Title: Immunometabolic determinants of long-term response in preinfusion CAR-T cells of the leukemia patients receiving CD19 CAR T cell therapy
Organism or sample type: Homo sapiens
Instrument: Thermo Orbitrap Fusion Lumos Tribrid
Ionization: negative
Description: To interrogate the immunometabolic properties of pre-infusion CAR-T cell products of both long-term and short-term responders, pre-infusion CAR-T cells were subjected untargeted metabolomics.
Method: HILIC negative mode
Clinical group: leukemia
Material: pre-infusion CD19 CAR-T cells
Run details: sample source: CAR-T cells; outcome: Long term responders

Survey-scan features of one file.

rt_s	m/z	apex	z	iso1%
359	268.801	1.2e5	-	-
359	171.947	1.1e5	-	-
359	121.944	8.5e4	-	-
359	270.798	7.7e4	-	-
359	172.830	7.4e4	-	-
359	266.804	7.0e4	-	-
359	174.828	3.3e4	-	-
359	119.947	2.2e5	-	-
359	201.685	6.1e4	-	-
360	242.897	4.0e4	-	-
360	218.103	1.4e5	-	-
360	170.833	1.4e5	-	-
360	168.836	8.0e4	-	-
360	146.983	5.5e4	-	-
361	171.027	6.4e4	-	-
361	167.082	5.3e4	-	-
361	155.010	3.9e4	-	-
361	156.001	3.8e4	-	-
361	290.948	3.2e4	-	-
361	100.934	3.0e4	-	-
362	134.895	2.2e5	-	-
362	225.031	1.8e5	-	-
362	202.058	1.6e5	-	-
362	202.106	5.9e4	-	-
362	289.999	5.3e4	-	-
362	300.939	4.5e4	-	-
362	302.937	2.9e4	-	-
362	165.067	2.0e5	-	-
362	165.068	1.7e5	-	-
362	130.087	1.4e5	-	-
362	277.088	1.1e5	-	-
362	166.072	1.1e5	-	-
362	165.064	6.2e4	-	-
362	398.123	5.7e4	-	-
362	341.966	5.1e4	-	-
362	268.963	4.5e4	-	-
362	320.019	3.6e4	-	-
362	148.991	3.3e4	-	-
362	247.997	3.2e4	-	-
362	362.996	3.1e4	-	-
363	394.055	1.5e5	1	23
363	203.082	1.2e5	-	-
363	257.983	1.1e5	-	-
363	201.683	6.4e4	-	-
363	202.049	5.6e4	-	-
363	114.936	5.0e4	-	-
363	302.055	4.4e4	-	-
363	298.942	3.5e4	-	-
363	116.934	2.8e4	-	-
363	194.906	1.6e5	-	-
363	290.969	1.5e5	-	-
363	286.000	1.4e5	-	-
363	72.009	7.7e4	-	-
363	323.064	7.4e4	-	-
363	334.034	6.9e4	-	-
363	267.065	5.9e4	-	-
363	432.954	5.6e4	1	28
363	285.099	3.6e4	-	-
363	445.098	2.7e4	-	-
364	435.142	1.1e5	1	20
364	202.473	6.1e4	-	-
364	201.352	5.7e4	-	-
364	202.809	5.7e4	-	-
364	87.020	5.3e4	-	-
364	89.814	3.1e4	-	-
364	425.124	2.9e4	-	-
364	119.070	2.7e4	-	-
364	339.040	1.4e5	-	-
364	261.063	9.9e4	-	-
364	202.475	7.8e4	-	-
364	201.686	6.7e4	-	-
364	289.992	5.4e4	-	-
364	202.046	5.3e4	-	-
364	303.110	5.1e4	-	-
364	181.070	3.6e4	-	-
364	133.014	3.0e4	-	-
364	165.367	2.9e4	-	-
365	115.040	2.6e5	-	-
365	116.025	2.0e5	-	-
365	340.043	7.4e4	-	-
365	202.103	6.0e4	-	-
365	305.037	6.0e4	-	-
365	202.036	5.7e4	-	-
365	94.030	5.3e4	-	-
365	387.040	4.8e4	-	-
365	318.061	4.3e4	-	-
365	517.146	4.0e4	-	-
365	268.130	3.1e4	-	-
365	246.075	3.0e4	-	-
365	202.017	2.8e4	-	-
365	250.052	1.1e5	-	-
365	130.051	7.0e4	-	-
365	245.984	3.1e4	-	-
365	288.002	2.9e4	-	-
366	165.081	2.0e5	-	-
366	165.078	1.5e5	-	-
366	329.081	1.7e5	1	17
366	411.084	5.8e4	-	-
366	112.989	2.9e4	-	-
366	123.022	2.9e4	-	-
367	217.003	1.8e5	-	-
367	215.033	1.2e5	-	-
367	234.976	8.0e4	-	-
367	178.292	3.5e4	-	-
368	256.059	5.2e4	-	-
368	232.975	9.6e4	-	-
368	217.029	5.4e4	-	-
368	346.879	3.6e4	-	-
369	235.953	2.3e5	-	-
369	96.976	8.8e4	-	-
369	156.998	5.1e4	-	-
369	89.027	3.7e4	-	-
369	202.049	5.5e4	-	-
370	236.971	2.7e4	-	-
370	165.034	1.8e5	-	-
370	313.931	1.4e5	-	-
371	292.946	9.0e4	-	-
371	364.088	7.8e4	-	-
371	290.883	3.4e4	-	-
371	154.947	2.1e5	-	-
371	116.025	2.1e5	-	-
371	129.056	2.0e5	-	-
371	100.004	1.8e5	-	-
371	165.148	1.7e5	-	-
371	116.010	9.8e4	-	-
371	370.869	7.5e4	-	-
371	247.151	5.8e4	-	-
371	293.891	4.5e4	-	-
372	310.902	1.1e5	-	-
372	212.090	3.7e4	-	-
372	87.009	3.0e5	-	-
373	141.022	6.9e4	-	-
373	141.020	5.7e4	-	-
373	141.023	5.4e4	-	-
373	75.011	3.2e4	-	-
373	75.010	3.2e4	-	-
373	112.989	2.8e4	-	-
373	196.995	2.5e5	-	-
373	173.957	8.8e4	-	-
373	234.921	8.2e4	-	-
373	132.012	7.3e4	-	-
373	236.953	6.7e4	-	-
373	334.938	6.5e4	-	-
373	278.000	5.9e4	-	-
373	374.895	5.9e4	-	-
373	328.959	5.7e4	-	-
373	232.979	5.1e4	-	-
373	396.931	4.7e4	-	-
373	338.964	4.4e4	-	-
373	286.951	3.5e4	-	-
373	133.052	3.3e4	-	-
373	156.944	3.1e4	-	-
373	230.916	3.1e4	-	-
373	434.861	2.8e4	-	-
373	168.030	2.7e4	-	-
374	116.972	2.1e5	-	-
374	314.928	2.0e5	-	-
374	254.961	2.0e5	-	-
374	276.943	7.6e4	-	-
374	336.910	7.0e4	1	20
374	278.997	4.6e4	-	-
374	202.473	4.5e4	-	-
374	254.907	4.4e4	-	-
374	315.928	4.2e4	-	-
374	358.892	3.8e4	-	-
374	334.902	3.2e4	-	-
374	414.887	3.0e4	-	-
375	143.991	9.2e4	-	-
375	118.970	7.9e4	-	-
375	202.058	5.4e4	-	-
375	280.979	3.1e4	-	-
375	194.940	3.0e4	-	-
375	243.006	2.9e4	-	-
375	142.020	2.5e5	-	-
375	256.961	2.0e5	-	-
375	292.891	2.0e5	-	-
375	305.023	1.4e5	-	-
375	387.026	6.5e4	-	-
375	174.955	6.3e4	-	-
375	336.964	5.4e4	-	-
375	418.913	4.9e4	-	-
375	214.015	4.4e4	-	-
375	157.012	4.0e4	-	-
375	257.961	3.1e4	-	-
375	197.964	2.9e4	-	-
376	223.020	1.8e5	-	-
376	358.946	6.5e4	-	-
376	170.007	2.9e4	-	-
376	115.040	2.6e5	-	-
376	100.004	1.7e5	-	-
376	103.004	1.5e5	-	-
376	156.991	8.1e4	-	-
377	200.985	2.2e5	-	-
377	307.033	1.4e5	-	-
377	202.982	6.3e4	-	-
377	338.974	5.9e4	-	-
377	258.944	5.0e4	-	-
377	104.010	5.0e4	-	-
377	295.010	4.5e4	-	-
377	241.003	4.4e4	-	-
377	254.020	3.1e4	-	-
377	260.941	2.8e4	-	-
377	179.003	2.1e5	-	-
377	143.026	1.6e5	-	-
377	367.001	1.4e5	-	-
377	228.004	7.0e4	-	-
377	308.036	6.8e4	-	-
377	533.017	6.4e4	-	-
377	372.038	5.4e4	-	-
377	368.998	4.8e4	-	-
377	285.963	4.7e4	-	-
377	424.960	3.4e4	-	-
377	232.038	3.1e4	-	-
377	303.034	3.1e4	-	-
378	453.076	2.8e5	1	13
378	475.058	1.6e5	1	20
378	325.016	1.2e5	-	-
378	394.020	1.0e5	-	-
378	323.037	8.3e4	-	-
378	511.034	5.9e4	-	-
378	134.895	5.5e4	-	-
378	286.054	5.4e4	-	-
378	619.092	4.9e4	-	-
378	431.094	4.8e4	-	-
378	560.036	3.4e4	-	-
378	641.074	2.8e4	-	-
378	409.112	2.1e5	-	-
378	76.048	1.4e5	-	-
378	264.072	1.4e5	-	-
378	220.970	1.1e5	-	-
378	597.110	5.8e4	-	-
378	281.052	5.2e4	-	-
378	350.056	3.8e4	-	-
379	181.000	8.9e4	-	-
379	121.383	4.1e4	-	-
379	263.066	3.5e4	-	-
379	325.034	3.2e4	-	-
379	671.101	3.0e4	-	-
379	119.623	3.0e4	-	-
379	122.491	2.9e4	-	-
380	483.102	2.5e5	1	11
380	118.026	1.0e5	-	-
380	461.121	4.0e4	-	-
380	75.042	3.3e4	-	-
380	426.119	2.8e4	-	-
380	505.084	1.6e5	-	-
380	338.064	8.5e4	-	-
380	202.054	8.4e4	-	-
380	229.048	5.8e4	-	-
380	333.061	5.1e4	-	-
380	355.042	4.7e4	-	-
380	649.119	4.5e4	-	-
380	402.064	3.4e4	-	-
380	541.061	2.7e4	-	-
381	202.096	2.1e5	-	-
381	330.111	1.4e5	-	-
381	202.475	1.2e5	3	44
381	202.099	1.2e5	-	-
381	178.293	1.0e5	-	-
381	201.686	9.4e4	-	-
381	202.044	8.4e4	-	-
381	201.071	7.5e4	-	-
381	202.109	7.4e4	-	-
381	151.327	7.1e4	-	-
381	294.100	7.0e4	-	-
381	133.060	6.8e4	-	-
381	679.145	6.6e4	-	-
381	424.046	6.2e4	-	-
381	149.064	4.9e4	-	-
381	250.996	4.6e4	-	-
381	563.043	4.5e4	-	-
381	513.128	2.6e5	-	-
381	202.060	1.9e5	-	-
381	535.111	1.8e5	-	-
381	161.046	1.6e5	-	-
381	105.074	1.2e5	-	-
381	121.037	9.4e4	-	-
381	258.030	8.2e4	-	-
381	397.027	7.5e4	-	-
381	87.064	7.4e4	-	-
381	316.082	7.2e4	-	-
381	201.352	5.7e4	-	-
381	120.707	4.3e4	-	-
381	150.814	3.7e4	-	-
381	150.601	3.6e4	-	-
381	151.543	3.6e4	-	-
381	199.022	3.4e4	-	-
381	399.025	3.0e4	-	-
381	127.051	2.7e4	-	-
382	233.074	1.6e5	-	-
382	209.029	1.4e5	-	-
382	172.049	1.4e5	-	-
382	346.109	1.3e5	-	-
382	202.106	7.3e4	-	-
382	324.127	5.2e4	-	-
382	371.137	4.2e4	-	-
382	257.019	4.0e4	-	-
382	593.069	3.6e4	-	-
382	454.073	3.4e4	-	-
382	262.064	3.3e4	-	-
382	512.124	2.8e4	-	-
382	543.155	2.1e5	-	-
382	368.091	1.6e5	-	-
382	382.119	1.3e5	-	-
382	320.030	1.2e5	-	-
382	333.150	1.2e5	-	-
382	355.132	1.1e5	-	-
382	360.137	9.3e4	-	-
382	202.102	7.1e4	-	-
382	233.009	5.6e4	-	-
382	385.069	4.8e4	-	-
382	211.026	4.3e4	-	-
382	284.046	3.9e4	-	-
382	564.134	3.8e4	-	-
382	143.046	2.7e4	-	-
383	565.137	2.3e5	-	-
383	218.052	1.9e5	-	-
383	231.011	1.8e5	-	-
383	368.156	1.2e5	-	-
383	236.048	9.4e4	-	-
383	427.054	8.3e4	-	-
383	201.682	5.7e4	-	-
383	181.076	4.4e4	-	-
383	709.172	3.7e4	-	-
383	623.095	3.6e4	-	-
383	578.162	3.5e4	-	-
383	731.153	3.2e4	-	-
383	189.026	2.7e4	-	-
384	337.059	2.1e5	-	-
384	451.098	1.0e5	-	-
384	421.072	6.9e4	-	-
384	254.052	4.1e4	-	-
384	245.071	3.9e4	-	-
384	352.093	3.2e4	-	-
384	181.062	2.7e4	-	-
384	141.022	1.4e5	-	-
384	243.006	3.1e4	-	-
384	503.075	3.0e4	-	-
385	295.065	9.3e4	-	-
385	219.052	3.4e4	-	-
385	313.014	3.3e4	-	-
385	75.010	2.7e4	-	-
385	186.082	2.7e4	-	-
385	419.062	9.1e4	-	-
385	267.065	4.0e4	-	-
385	209.934	3.6e4	-	-
385	501.065	3.5e4	-	-
386	307.032	9.3e4	-	-
386	194.989	6.7e4	-	-
386	159.939	3.1e4	-	-
386	186.086	2.8e4	-	-
386	127.001	1.2e5	-	-
386	92.928	6.5e4	-	-
386	94.925	3.5e4	-	-
386	500.916	2.8e4	-	-
387	305.023	3.1e5	1	9
387	387.026	1.5e5	1	12
387	91.030	1.3e5	-	-
387	469.029	5.9e4	-	-
387	440.949	4.1e4	-	-
387	280.978	3.1e4	-	-
387	124.077	2.8e4	-	-
387	119.947	7.1e4	-	-
387	336.910	5.4e4	-	-
387	252.978	4.6e4	-	-
387	418.913	4.2e4	-	-
387	362.982	3.7e4	-	-
387	358.892	3.1e4	-	-
387	299.006	3.1e4	-	-
387	197.964	3.1e4	-	-
387	121.944	3.1e4	-	-
387	390.982	2.9e4	-	-
387	124.004	2.7e4	-	-
388	116.973	1.9e5	-	-
388	256.961	1.7e5	-	-
388	254.961	1.7e5	-	-
388	286.912	1.4e5	-	-
388	292.891	1.4e5	-	-
388	314.928	1.3e5	1	19
388	244.036	1.3e5	-	-
388	235.954	1.1e5	-	-
388	250.981	1.1e5	-	-
388	350.083	9.9e4	-	-
388	310.902	9.6e4	-	-
388	276.943	8.2e4	-	-
388	358.946	7.9e4	-	-
388	288.909	6.5e4	-	-
388	334.938	6.3e4	-	-
388	118.970	6.2e4	-	-
388	370.869	5.6e4	1	31
388	336.964	5.5e4	-	-
388	234.922	5.3e4	-	-
388	142.087	5.2e4	-	-
388	395.143	4.8e4	-	-
388	360.042	4.7e4	-	-
388	278.000	4.4e4	-	-
388	432.087	4.0e4	-	-
388	396.931	3.9e4	-	-
388	278.997	3.7e4	-	-
388	208.059	3.7e4	-	-
